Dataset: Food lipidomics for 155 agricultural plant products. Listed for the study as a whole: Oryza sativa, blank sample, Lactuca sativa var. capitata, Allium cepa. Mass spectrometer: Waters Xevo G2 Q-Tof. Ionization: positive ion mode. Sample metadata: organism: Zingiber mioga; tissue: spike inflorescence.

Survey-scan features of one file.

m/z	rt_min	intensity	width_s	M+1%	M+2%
1138.904	7.25	6.4e2	12	-	-
1124.887	7.25	6.3e2	6	-	-
852.717	7.25	5.1e2	6	-	-
1215.941	7.25	4.6e2	7	-	-
1383.051	7.25	3.9e2	4	-	-
1062.853	7.26	2.1e3	7	62	-
1244.982	7.26	1.4e3	6	-	-
1245.956	7.26	1.1e3	6	-	-
1156.883	7.26	1.0e3	13	-	-
602.549	7.26	9.5e2	6	-	-
619.456	7.26	8.9e2	21	-	-
1138.847	7.26	7.8e2	10	-	-
736.670	7.26	4.8e2	6	-	-
1170.863	7.26	3.8e2	7	-	-
854.731	7.26	3.8e2	6	-	-
1393.042	7.26	3.5e2	6	-	-
668.654	7.27	2.0e3	6	33	12
714.502	7.27	1.5e3	15	-	-
1111.866	7.27	7.9e2	7	-	-
599.507	7.27	6.1e2	6	-	-
681.658	7.27	5.0e2	5	-	-
757.547	7.27	3.5e2	4	-	-
882.747	7.28	2.2e3	5	-	-
982.276	7.28	9.1e2	3	-	-
929.764	7.28	7.6e2	15	-	-
970.806	7.28	7.2e2	10	-	-
1160.876	7.28	6.9e2	5	-	-
1199.892	7.28	4.2e2	16	-	-
149.023	7.29	9.3e2	20	-	-
980.277	7.29	7.9e2	2	-	-
956.795	7.29	7.9e2	3	-	-
770.606	7.29	5.5e2	9	-	-
1172.837	7.29	4.5e2	7	-	-
111.092	7.29	7.6e2	8	-	-
715.504	7.29	6.7e2	4	-	-
981.267	7.29	5.6e2	3	-	-
869.747	7.29	4.5e2	7	-	-
756.543	7.30	1.1e3	4	-	-
710.665	7.30	9.8e2	12	50	-
1171.852	7.30	7.8e2	11	-	-
414.299	7.30	5.7e2	2	-	-
928.791	7.30	4.6e2	8	-	-
1174.920	7.31	1.5e3	7	-	-
1469.038	7.31	1.3e3	3	-	-
782.579	7.31	1.1e3	7	-	-
188.960	7.31	7.1e2	5	-	-
1062.877	7.31	5.3e2	3	-	-
680.643	7.31	5.0e2	7	-	-
1182.866	7.31	4.4e2	4	-	-
1139.880	7.32	1.3e3	19	56	-
1138.879	7.32	1.1e3	6	-	-
714.490	7.32	1.1e3	5	-	-
1270.978	7.32	8.8e2	11	-	-
1157.910	7.32	8.2e2	5	-	-
1129.881	7.32	8.1e2	13	-	-
982.827	7.32	7.6e2	1	-	-
902.766	7.32	5.8e2	4	-	-
302.214	7.32	5.0e2	5	-	-
910.758	7.32	4.9e2	5	-	-
427.379	7.32	4.7e2	15	-	-
871.688	7.32	4.2e2	4	-	-
338.340	7.32	4.1e2	8	-	-
982.287	7.32	3.9e2	3	-	-
906.800	7.32	3.7e2	4	-	-
1155.894	7.32	1.2e3	11	60	-
716.518	7.32	1.0e3	15	-	-
1106.885	7.32	9.1e2	9	67	42
1345.023	7.32	8.8e2	3	-	-
856.703	7.32	5.1e2	2	-	-
954.772	7.32	3.4e2	5	-	-
1155.912	7.33	1.3e3	8	-	-
900.747	7.33	1.1e3	3	27	-
1145.882	7.33	7.6e2	4	-	-
952.817	7.33	7.5e2	5	-	-
1468.021	7.33	6.3e2	12	-	-
780.562	7.33	5.0e2	8	-	-
752.672	7.33	4.9e2	10	-	-
688.648	7.33	4.6e2	4	-	-
1132.895	7.34	1.3e3	7	-	-
951.800	7.34	1.3e3	7	-	-
1245.979	7.34	7.8e2	5	-	-
1335.980	7.34	4.6e2	11	-	-
784.594	7.34	3.4e2	6	-	-
1127.888	7.36	1.3e3	7	-	-
908.754	7.36	8.4e2	6	54	-
1272.001	7.36	7.8e2	5	-	-
1140.870	7.36	7.0e2	7	-	-
756.553	7.36	6.2e2	15	-	-
1299.920	7.36	5.5e2	4	-	-
183.150	7.36	4.5e2	14	-	-
1040.847	7.36	3.8e2	10	-	-
1298.950	7.36	3.5e2	7	-	-
600.540	7.37	1.9e3	4	-	-
575.497	7.37	7.8e2	12	-	-
828.692	7.37	6.7e2	6	-	-
740.685	7.37	6.1e2	12	-	-
129.100	7.37	4.4e2	7	-	-
1419.021	7.37	4.0e2	8	-	-
643.601	7.39	2.3e3	8	-	-
659.614	7.39	1.8e3	4	-	-
